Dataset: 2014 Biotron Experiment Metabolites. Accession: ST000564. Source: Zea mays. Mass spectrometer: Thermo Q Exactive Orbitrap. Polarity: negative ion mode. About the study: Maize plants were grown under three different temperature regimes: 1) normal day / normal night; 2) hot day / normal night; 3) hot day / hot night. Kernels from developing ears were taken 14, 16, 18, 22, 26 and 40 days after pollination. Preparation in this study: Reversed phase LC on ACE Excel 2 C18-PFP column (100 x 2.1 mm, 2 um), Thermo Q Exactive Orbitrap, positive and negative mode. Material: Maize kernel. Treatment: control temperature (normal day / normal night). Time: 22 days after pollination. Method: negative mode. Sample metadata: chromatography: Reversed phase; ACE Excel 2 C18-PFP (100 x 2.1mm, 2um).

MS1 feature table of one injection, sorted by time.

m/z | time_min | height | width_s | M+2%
204.9017 | 4.72 | 4.7e4 | 247 | -
75.0081 | 4.80 | 1.2e5 | 13 | -
146.9466 | 4.80 | 9.4e4 | 221 | -
111.0085 | 4.80 | 3.5e4 | 5 | -
268.9521 | 4.81 | 8.8e4 | 203 | -
222.9473 | 4.82 | 3.4e4 | 72 | -
312.9419 | 4.83 | 2.5e5 | 228 | -
246.9448 | 4.83 | 2.3e5 | 219 | -
218.9458 | 4.83 | 2.2e5 | 217 | -
306.9258 | 4.83 | 1.5e5 | 247 | -
334.9240 | 4.83 | 3.9e4 | 114 | -
196.9206 | 4.83 | 1.5e5 | 214 | -
134.9935 | 4.83 | 3.8e4 | 26 | -
262.8920 | 4.83 | 3.1e4 | 140 | -
290.9345 | 4.85 | 7.7e4 | 188 | -
208.9166 | 4.85 | 3.2e4 | 221 | -
232.9023 | 4.86 | 8.4e4 | 272 | -
111.0085 | 4.86 | 3.9e4 | 2 | -
424.9192 | 4.87 | 7.2e4 | 164 | -
199.0222 | 4.88 | 9.1e4 | 13 | -
224.9629 | 4.89 | 1.7e5 | 220 | -
221.0044 | 4.89 | 7.3e4 | 12 | -
111.0085 | 4.89 | 3.9e4 | 3 | -
90.9932 | 4.91 | 7.5e4 | 4 | -
178.9831 | 4.93 | 5.5e4 | 95 | -
88.9783 | 4.94 | 4.9e4 | 7 | -
111.0085 | 4.94 | 3.8e4 | 2 | -
88.9659 | 4.94 | 3.1e4 | 6 | -
265.0929 | 4.95 | 4.2e4 | 18 | -
89.9908 | 4.96 | 2.3e5 | 216 | -
208.9465 | 4.96 | 9.0e4 | 259 | -
322.8976 | 4.96 | 4.4e4 | 61 | -
344.8795 | 4.96 | 3.2e4 | 84 | -
89.0102 | 4.96 | 3.1e4 | 9 | -
111.0086 | 4.97 | 4.5e4 | 4 | -
100.0036 | 4.98 | 1.1e5 | 12 | -
88.9786 | 4.98 | 5.0e4 | 2 | -
157.9785 | 5.00 | 4.1e4 | 208 | -
200.9329 | 5.01 | 1.0e5 | 289 | -
101.0241 | 5.02 | 6.9e4 | 55 | -
173.9369 | 5.05 | 5.6e4 | 216 | -
96.9597 | 5.05 | 2.1e5 | 59 | -
266.9232 | 5.05 | 1.0e5 | 305 | -
117.0556 | 5.06 | 3.1e4 | 14 | -
112.9723 | 5.06 | 3.7e4 | 9 | -
78.9585 | 5.07 | 3.9e4 | 30 | -
272.8897 | 5.08 | 3.6e4 | 231 | -
314.9322 | 5.09 | 9.7e4 | 210 | -
402.8982 | 5.09 | 4.8e4 | 273 | -
170.9414 | 5.12 | 2.3e5 | 294 | -
204.0875 | 5.12 | 4.4e4 | 20 | -
111.0085 | 5.15 | 3.7e4 | 2 | -
89.0098 | 5.15 | 3.0e4 | 8 | -
134.9932 | 5.17 | 3.5e4 | 2 | -
111.0085 | 5.18 | 3.6e4 | 3 | -
78.9584 | 5.21 | 3.4e4 | 2 | -
111.0085 | 5.23 | 3.9e4 | 4 | -
78.9585 | 5.23 | 3.2e4 | 1 | -
286.9333 | 5.27 | 4.8e4 | 209 | -
328.8937 | 5.27 | 4.7e4 | 280 | -
89.9909 | 5.28 | 1.8e5 | 44 | -
78.9585 | 5.29 | 3.6e4 | 5 | -
91.0125 | 5.30 | 3.6e4 | 12 | -
111.0085 | 5.34 | 4.1e4 | 7 | -
112.9723 | 5.34 | 3.7e4 | 9 | -
88.9781 | 5.34 | 3.6e4 | 4 | -
90.9920 | 5.37 | 7.6e4 | 15 | -
334.9106 | 5.40 | 1.3e5 | 303 | -
223.0645 | 5.40 | 6.3e4 | 19 | -
318.8294 | 5.42 | 5.7e4 | 383 | -
111.0085 | 5.42 | 3.5e4 | 6 | -
248.9183 | 5.43 | 1.2e5 | 292 | -
88.9786 | 5.44 | 4.0e4 | 6 | -
134.9934 | 5.44 | 3.4e4 | 21 | -
198.9178 | 5.46 | 6.6e4 | 251 | -
250.0579 | 5.47 | 5.9e4 | 18 | -
171.9410 | 5.50 | 7.5e4 | 283 | -
78.9585 | 5.50 | 3.7e4 | 16 | -
75.0081 | 5.50 | 1.2e5 | 36 | -
344.0398 | 5.50 | 7.3e4 | 36 | -
154.9465 | 5.51 | 6.2e4 | 277 | -
91.0126 | 5.52 | 3.3e4 | 8 | -
111.0085 | 5.55 | 3.4e4 | 4 | -
96.9597 | 5.58 | 2.1e5 | 36 | -
111.0085 | 5.59 | 3.5e4 | 3 | -
92.0065 | 5.64 | 1.7e5 | 6 | -
276.9339 | 5.65 | 3.2e4 | 171 | -
112.9724 | 5.66 | 3.8e4 | 5 | -
112.9822 | 5.71 | 6.2e4 | 25 | -
112.9729 | 5.76 | 4.7e4 | 10 | -
90.9940 | 5.76 | 4.2e4 | 12 | -
88.9786 | 5.76 | 3.8e4 | 22 | -
134.9934 | 5.77 | 3.3e4 | 17 | -
78.9585 | 5.78 | 3.7e4 | 21 | -
146.9610 | 5.78 | 1.8e5 | 51 | -
111.0085 | 5.80 | 3.5e4 | 3 | -
199.9357 | 5.81 | 9.3e4 | 288 | -
111.0085 | 5.83 | 4.0e4 | 3 | -
111.0085 | 5.86 | 3.2e4 | 1 | -
91.0129 | 5.89 | 3.6e4 | 19 | -
